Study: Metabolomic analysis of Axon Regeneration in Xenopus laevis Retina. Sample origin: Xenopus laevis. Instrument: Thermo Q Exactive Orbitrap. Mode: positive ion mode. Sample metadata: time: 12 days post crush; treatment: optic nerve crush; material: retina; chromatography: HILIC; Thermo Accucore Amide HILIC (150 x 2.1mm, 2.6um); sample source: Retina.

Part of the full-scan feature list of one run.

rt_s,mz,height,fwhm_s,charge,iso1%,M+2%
114,100.0872,4.7e5,15,-,-,-
114,318.2784,4.7e5,15,-,-,-
114,591.9363,4.6e5,14,1,26,-
114,393.2084,4.6e5,8,-,-,-
114,134.0792,4.5e5,7,-,-,-
114,337.1455,4.4e5,14,-,-,-
114,434.2658,4.3e5,16,-,-,-
114,196.2056,4.3e5,17,-,-,-
114,400.3048,4.3e5,16,1,34,-
114,342.1010,4.2e5,13,-,-,-
114,495.0893,4.2e5,7,1,22,-
114,365.1564,4.1e5,8,-,-,-
114,116.1070,4.1e5,16,-,-,-
114,114.1278,4.1e5,80,-,-,-
114,387.0862,4.1e5,14,-,-,-
114,160.1329,4.1e5,9,-,-,-
114,326.2528,3.9e5,16,-,-,-
114,604.3523,3.9e5,13,1,26,-
114,270.2785,3.8e5,16,-,-,-
114,322.1346,3.8e5,19,1,27,-
114,394.3518,3.8e5,14,-,-,-
114,330.2266,3.7e5,15,-,-,-
114,321.1302,3.6e5,13,-,-,-
114,220.0898,3.6e5,14,-,-,-
114,285.3273,3.5e5,10,-,-,-
114,560.8941,3.5e5,9,-,-,-
114,320.2939,3.5e5,15,-,-,-
114,119.1179,3.5e5,13,-,-,-
114,438.3778,3.5e5,13,-,-,-
114,296.2940,3.4e5,13,-,-,-
114,409.1824,3.4e5,8,-,-,-
114,277.1042,3.4e5,10,-,-,-
114,217.0772,3.3e5,17,-,-,-
114,338.2600,3.3e5,16,-,-,-
114,299.1206,3.2e5,7,-,-,-
114,708.4877,3.0e5,17,-,-,-
114,437.2347,3.0e5,12,-,-,-
114,648.3787,3.0e5,15,1,33,-
114,708.5099,2.9e5,10,-,-,-
114,270.3148,2.9e5,13,-,-,-
114,742.4485,2.8e5,15,1,49,-
114,411.1610,2.8e5,13,-,-,-
114,578.9043,2.8e5,12,-,-,-
114,366.3205,2.7e5,10,-,-,-
114,593.9043,2.7e5,14,-,-,-
114,462.2409,2.7e5,19,-,-,-
114,424.3622,2.7e5,10,-,-,-
114,158.1536,2.6e5,16,-,-,-
114,334.3368,2.6e5,7,-,-,-
114,452.3207,2.6e5,8,-,-,-
114,453.2085,2.6e5,9,-,-,-
114,482.4040,2.5e5,14,-,-,-
114,380.3360,2.5e5,15,-,-,-
114,493.3123,2.5e5,16,-,-,-
114,371.0914,2.4e5,13,-,-,-
114,242.2837,2.4e5,13,-,-,-
114,202.1797,2.4e5,16,-,-,-
114,533.8824,2.4e5,16,-,-,-
114,372.2582,2.3e5,12,-,-,-
114,444.3075,2.3e5,16,-,-,-
114,516.3007,2.3e5,8,-,-,-
114,752.5138,2.3e5,7,-,-,-
114,405.0522,2.3e5,9,-,-,-
114,331.2082,2.3e5,12,-,-,-
114,229.2714,2.2e5,14,-,-,-
114,334.2862,2.2e5,17,-,-,-
114,526.4302,2.1e5,16,-,-,-
114,368.2872,2.1e5,14,-,-,-
114,433.2403,2.1e5,10,-,-,-
114,554.9042,2.1e5,17,-,-,-
114,449.2861,2.1e5,12,-,-,-
114,219.0946,2.1e5,14,-,-,-
114,468.3885,2.0e5,13,-,-,-
114,572.9148,2.0e5,14,-,-,-
114,316.3203,2.0e5,16,-,-,-
114,188.1641,2.0e5,17,-,-,-
114,460.2533,2.0e5,13,-,-,-
114,449.3475,1.9e5,10,-,-,-
114,428.3360,1.9e5,16,-,-,-
114,410.3466,1.9e5,12,-,-,-
114,786.4747,1.9e5,16,-,-,-
114,541.2608,1.9e5,12,-,-,-
114,314.2164,1.9e5,14,-,-,-
114,283.1744,1.9e5,16,-,-,-
114,564.8886,1.8e5,9,-,-,-
114,91.0545,1.8e5,16,-,-,-
114,172.1692,1.8e5,14,-,-,-
114,631.2993,1.7e5,9,-,-,-
114,551.8938,1.7e5,12,-,-,-
114,634.9420,1.7e5,16,-,-,-
114,537.3383,1.7e5,9,-,-,-
114,653.9368,1.6e5,15,-,-,-
114,454.3727,1.6e5,14,-,-,-
114,634.9300,1.6e5,9,-,-,-
114,164.0397,1.6e5,5,-,-,-
114,352.3049,1.5e5,15,-,-,-
114,462.2968,1.5e5,15,-,-,-
114,214.2161,1.5e5,9,-,-,-
114,106.0459,1.5e5,13,-,-,-
114,306.3058,1.5e5,17,-,-,-
114,358.2577,1.5e5,18,-,-,-
114,546.3987,1.5e5,16,-,-,-
114,570.4562,1.5e5,14,-,-,-
114,203.9950,1.4e5,17,-,-,-
114,512.4146,1.4e5,19,-,-,-
114,592.9205,1.4e5,13,-,-,-
114,126.1106,1.4e5,17,-,-,-
114,390.2395,1.4e5,18,-,-,-
114,242.2472,1.4e5,9,-,-,-
114,436.2628,1.3e5,18,-,-,-
114,158.1173,1.3e5,20,-,-,-
114,506.3232,1.3e5,30,-,-,-
114,472.3621,1.2e5,44,-,-,-
114,610.9307,1.2e5,14,-,-,-
114,403.0810,1.2e5,9,-,-,-
114,587.2733,1.2e5,13,-,-,-
114,369.4274,1.2e5,6,-,-,-
114,590.4246,1.2e5,16,-,-,-
114,556.4406,1.2e5,8,-,-,-
114,796.5395,1.2e5,16,-,-,-
114,509.2863,1.1e5,9,-,-,-
114,342.2113,1.1e5,22,-,-,-
114,577.9207,1.1e5,19,-,-,-
114,615.9362,1.1e5,9,-,-,-
114,568.9203,1.1e5,14,-,-,-
114,639.9205,1.1e5,5,-,-,-
114,212.2005,1.1e5,7,-,-,-
114,634.4507,1.0e5,12,-,-,-
114,422.3828,1.0e5,7,-,-,-
114,349.2729,1.0e5,18,-,-,-
114,266.1955,1.0e5,49,-,-,-
114,458.3463,1.0e5,16,-,-,-
114,107.0605,1.0e5,43,-,-,-
114,583.8941,1.0e5,5,-,-,-
114,327.2998,1.0e5,20,-,-,-
114,259.2819,9.9e4,18,-,-,-
114,452.3934,9.7e4,9,-,-,-
114,421.0471,9.2e4,12,-,-,-
114,193.1809,8.4e4,10,-,-,-
114,542.4249,8.3e4,12,-,-,-
117,273.1665,4.5e5,13,-,-,-
117,279.0839,3.9e5,16,-,-,-
117,278.0666,3.3e5,12,-,-,-
117,301.0744,3.2e5,18,-,-,-
117,155.1540,2.6e5,8,-,-,-
117,167.1540,2.6e5,9,-,-,-
117,497.2347,2.3e5,14,-,-,-
117,203.1750,2.2e5,9,-,-,-
117,144.1380,2.0e5,16,-,-,-
117,272.2940,2.0e5,17,-,-,-
117,306.1596,1.9e5,10,-,-,-
117,525.2868,1.9e5,10,-,-,-
117,283.3183,1.8e5,12,-,-,-
117,527.2733,1.7e5,12,-,-,-
117,481.2608,1.7e5,12,-,-,-
117,228.2317,1.7e5,16,-,-,-
117,298.1853,1.7e5,15,-,-,-
117,174.1486,1.6e5,16,-,-,-
117,186.1849,1.6e5,9,-,-,-
117,108.0575,1.6e5,12,-,-,-
117,330.3146,1.6e5,13,-,-,-
117,355.1236,1.6e5,17,-,-,-
117,321.2918,1.6e5,19,-,-,-
117,208.1327,1.5e5,15,-,-,-
117,483.2473,1.5e5,12,-,-,-
117,200.2005,1.5e5,8,-,-,-
117,153.1383,1.5e5,19,-,-,-
117,280.1902,1.5e5,19,-,-,-
117,403.1923,1.5e5,30,-,-,-
117,233.0781,1.4e5,10,-,-,-
117,202.1434,1.3e5,5,-,-,-
117,173.0781,1.3e5,9,-,-,-
117,408.3673,1.3e5,14,-,-,-
117,356.2785,1.3e5,40,-,-,-
117,362.3043,1.3e5,16,-,-,-
117,278.1169,1.2e5,10,-,-,-
117,597.3381,1.2e5,10,-,-,-
117,300.3167,1.2e5,15,-,-,-
117,309.2262,1.1e5,10,-,-,-
117,130.1225,1.1e5,18,-,-,-
117,254.1591,1.1e5,45,-,-,-
117,354.2840,1.0e5,68,-,-,-
117,678.4770,1.0e5,13,-,-,-
117,327.3807,1.0e5,12,-,-,-
117,319.2821,1.0e5,15,-,-,-
117,200.1641,8.9e4,17,-,-,-
117,252.1086,7.2e4,25,-,-,-
118,279.0856,1.1e5,14,-,-,-
118,83.0406,1.1e5,15,-,-,-
119,79.9902,8.7e5,5,-,-,-
119,608.3837,5.2e5,25,1,28,-
119,284.3220,4.7e5,7,-,-,-
119,692.4046,2.4e5,14,-,-,-
119,709.4908,1.5e5,14,-,-,-
119,302.2836,1.5e5,13,-,-,-
119,342.3359,1.4e5,14,-,-,-
119,200.2368,1.2e5,16,-,-,-
119,299.2686,1.2e5,16,-,-,-
119,143.1176,8.0e4,9,-,-,-
119,329.2355,7.2e4,6,-,-,-
120,199.0008,1.6e5,17,-,-,-
120,144.1017,7.6e4,10,-,-,-
121,84.0578,7.3e5,16,-,-,-
121,75.0940,7.5e4,37,-,-,-
122,108.0683,1.1e5,95,-,-,-
122,70.0657,8.0e4,41,-,-,-
123,284.3411,1.0e5,4,-,-,-
126,100.0396,2.9e5,242,-,-,-
127,82.0422,1.2e5,216,-,-,-
132,88.1125,6.2e5,7,-,-,-
132,652.4097,3.9e5,19,-,-,-
132,284.3384,2.3e5,25,-,-,-
132,736.4309,1.5e5,18,-,-,-
132,338.1659,8.8e4,7,-,-,-
133,193.1430,9.6e4,25,-,-,-
133,318.2180,9.1e4,5,-,-,-
134,91.0544,1.2e5,13,-,-,-
134,134.0808,7.5e4,4,-,-,-
135,180.0876,9.0e5,12,1,6,-
135,296.2424,6.4e5,26,1,17,-
135,250.2007,5.6e5,34,-,-,-
135,136.0616,3.1e5,32,-,-,-
135,225.1453,2.4e5,13,-,-,-
135,347.1298,2.3e5,22,1,31,-
135,233.1742,2.2e5,27,-,-,-
135,350.1659,2.0e5,24,-,-,-
135,336.2734,2.0e5,26,-,-,-
135,364.3410,1.7e5,24,-,-,-
135,278.2320,1.6e5,20,-,-,-
135,653.4134,1.4e5,8,-,-,-
135,291.2156,1.3e5,18,-,-,-
135,171.1488,1.1e5,26,-,-,-
135,780.4566,1.1e5,13,1,45,-
135,446.2372,9.2e4,14,-,-,-
135,163.1226,8.7e4,25,-,-,-
135,382.3669,8.6e4,20,-,-,-
135,150.0580,7.9e4,16,-,-,-
135,173.0781,7.9e4,21,-,-,-
135,207.1587,7.7e4,25,-,-,-
135,323.1380,7.4e4,22,-,-,-
138,83.0684,1.8e5,6,-,-,-
139,139.0693,1.1e5,102,-,-,-
139,448.3619,7.8e4,32,-,-,-
140,69.0453,1.0e6,35,-,-,-
140,138.0911,8.4e4,111,-,-,-
141,119.0854,2.0e5,6,-,-,-
144,312.2160,1.8e5,36,-,-,-
144,74.0982,1.0e5,6,-,-,-
145,210.1695,1.5e5,26,-,-,-
146,182.1384,7.5e4,22,-,-,-
147,332.3194,1.2e5,7,-,-,-
148,166.0720,4.8e5,7,-,-,-
148,211.1297,1.1e5,6,-,-,-
148,74.0981,8.4e4,15,-,-,-
149,388.3927,4.6e5,15,-,-,-
149,284.3386,2.6e5,19,-,-,-
149,244.1901,2.2e5,18,-,-,-
149,332.3409,1.6e5,7,-,-,-
149,460.2530,1.5e5,14,-,-,-
150,602.2357,1.9e5,21,-,-,-
150,228.1015,9.1e4,14,-,-,-
150,106.0527,8.3e4,13,-,-,-
150,178.1223,8.3e4,5,-,-,-
151,864.5513,1.0e6,7,1,49,-
151,92.9456,3.0e5,5,-,-,-
151,86.0241,8.5e4,31,-,-,-
154,399.2497,1.3e5,20,-,-,-
155,133.0759,1.0e6,17,1,8,-
155,460.2681,5.9e5,17,-,-,-
155,146.9800,3.4e5,18,-,-,-
155,432.2371,2.9e5,16,-,-,-
155,574.9098,2.8e5,16,-,-,-
155,173.1071,2.8e5,17,-,-,-
155,696.4361,2.8e5,30,-,-,-
155,393.2850,2.6e5,14,-,-,-
155,180.0587,2.6e5,12,-,-,-
155,429.3718,2.5e5,8,-,-,-
155,421.3162,2.2e5,10,-,-,-
155,179.0634,1.4e5,14,-,-,-
155,220.0899,1.1e5,10,-,-,-
155,457.2930,7.3e4,36,-,-,-
156,282.3150,9.8e5,6,1,17,-
156,368.4242,9.7e5,12,1,30,-
156,353.1445,8.4e5,6,1,27,-
156,69.0453,8.0e5,18,-,-,-
156,326.3774,7.3e5,6,1,20,-
156,118.0863,7.0e5,6,-,-,-
156,336.2365,6.7e5,7,-,-,-
156,308.2424,6.4e5,37,1,16,-
156,301.3288,5.9e5,7,-,-,-
156,261.1303,5.9e5,7,-,-,-
156,305.1563,5.8e5,5,-,-,-
156,374.3408,5.6e5,14,1,25,-
156,318.2785,5.6e5,6,-,-,-
156,217.1043,5.2e5,6,-,-,-
156,139.1227,5.2e5,14,-,-,-
156,273.1666,4.8e5,7,-,-,-
156,277.1135,4.7e5,6,-,-,-
156,520.3317,4.7e5,7,-,-,-
156,312.2889,4.6e5,6,-,-,-
156,564.3579,4.2e5,7,-,-,-
156,296.2941,4.0e5,5,-,-,-
156,362.2470,4.0e5,7,1,27,-
156,366.2913,3.6e5,14,-,-,-
156,270.2786,3.6e5,6,-,-,-
156,91.0545,3.5e5,7,-,-,-
156,349.1825,3.5e5,5,-,-,-
156,320.2940,3.3e5,6,-,-,-
156,118.1227,3.3e5,14,-,-,-
156,330.3147,3.1e5,7,-,-,-
156,160.1329,2.9e5,12,-,-,-
156,326.2528,2.9e5,14,-,-,-
156,119.0855,2.8e5,7,-,-,-
156,387.0863,2.7e5,13,-,-,-
156,119.1180,2.6e5,8,-,-,-
156,127.1229,2.6e5,28,-,-,-
156,365.1565,2.6e5,12,-,-,-
156,342.1010,2.6e5,7,-,-,-
156,393.2085,2.5e5,12,-,-,-
156,495.0895,2.4e5,7,1,43,-
156,158.1537,2.4e5,13,-,-,-
156,108.0576,2.3e5,7,-,-,-
156,533.3868,2.1e5,7,-,-,-
156,483.1645,2.1e5,7,-,-,-
156,172.1693,2.1e5,8,-,-,-
156,301.2044,2.0e5,12,-,-,-
156,511.0844,2.0e5,14,-,-,-
156,558.1814,2.0e5,13,-,-,-
156,186.1850,1.9e5,8,-,-,-
156,359.2216,1.8e5,12,-,-,-
156,167.1540,1.8e5,8,-,-,-
156,331.2083,1.8e5,15,-,-,-
156,155.1540,1.8e5,7,-,-,-
156,144.1381,1.8e5,6,-,-,-
156,277.1043,1.8e5,12,-,-,-
156,272.2941,1.8e5,6,-,-,-
156,577.4128,1.7e5,13,-,-,-
156,203.1751,1.7e5,6,-,-,-
156,409.1825,1.7e5,18,-,-,-
156,141.1020,1.7e5,22,-,-,-
156,200.2005,1.6e5,15,-,-,-
156,188.1642,1.6e5,13,-,-,-
156,301.0745,1.6e5,10,-,-,-
156,493.3123,1.6e5,12,-,-,-
156,440.4087,1.6e5,16,-,-,-
156,740.4620,1.5e5,15,-,-,-
156,437.2350,1.5e5,7,-,-,-
156,174.1486,1.5e5,9,-,-,-
156,315.3080,1.5e5,14,-,-,-
156,433.2826,1.4e5,20,-,-,-
156,394.3519,1.4e5,12,-,-,-
156,321.2919,1.4e5,13,-,-,-
156,709.4910,1.4e5,13,-,-,-
156,342.2630,1.3e5,13,-,-,-
156,405.0525,1.3e5,18,-,-,-
156,536.3641,1.3e5,8,-,-,-
156,242.2473,1.3e5,20,-,-,-
156,595.2998,1.3e5,9,-,-,-
156,174.1850,1.3e5,13,-,-,-
156,153.1384,1.3e5,14,-,-,-
156,200.2369,1.3e5,6,-,-,-
156,321.1303,1.3e5,15,-,-,-
156,665.4648,1.3e5,14,-,-,-
156,438.3779,1.3e5,16,-,-,-
156,560.8940,1.2e5,12,-,-,-
156,283.1745,1.2e5,9,-,-,-
156,502.3724,9.6e4,6,-,-,-
156,129.1386,9.5e4,9,-,-,-
156,497.2347,9.3e4,9,-,-,-
156,615.3254,9.2e4,7,-,-,-
156,699.4255,9.2e4,12,-,-,-
156,258.3060,9.0e4,10,-,-,-
156,416.2269,8.8e4,14,-,-,-
156,342.2114,7.8e4,9,-,-,-
156,546.3987,7.8e4,13,-,-,-
156,634.4508,7.6e4,22,-,-,-
156,150.1275,7.1e4,9,-,-,-
157,389.2563,2.1e5,13,-,-,-
157,101.1076,1.8e5,10,-,-,-
157,524.3153,1.4e5,12,-,-,-
157,341.3963,1.3e5,13,-,-,-
157,708.5097,1.2e5,13,-,-,-
157,254.1956,1.1e5,21,-,-,-
157,172.1329,9.2e4,10,-,-,-
157,126.1276,9.0e4,30,-,-,-
157,336.2834,8.5e4,12,-,-,-
158,599.3888,7.9e5,14,-,-,-
158,354.4085,1.9e5,13,-,-,-
158,301.2924,1.7e5,14,-,-,-
158,278.0805,1.5e5,13,-,-,-
158,752.5139,1.4e5,13,-,-,-
159,557.1783,6.0e5,13,-,-,-
159,594.2966,4.3e5,10,-,-,-
159,278.5681,2.0e5,8,-,-,-
159,272.2770,1.9e5,14,-,-,-
159,568.3407,1.8e5,13,-,-,-
159,336.2426,1.6e5,22,-,-,-
159,452.3207,1.5e5,17,-,-,-
159,215.1250,1.4e5,18,-,-,-
159,79.0422,1.3e5,41,-,-,-
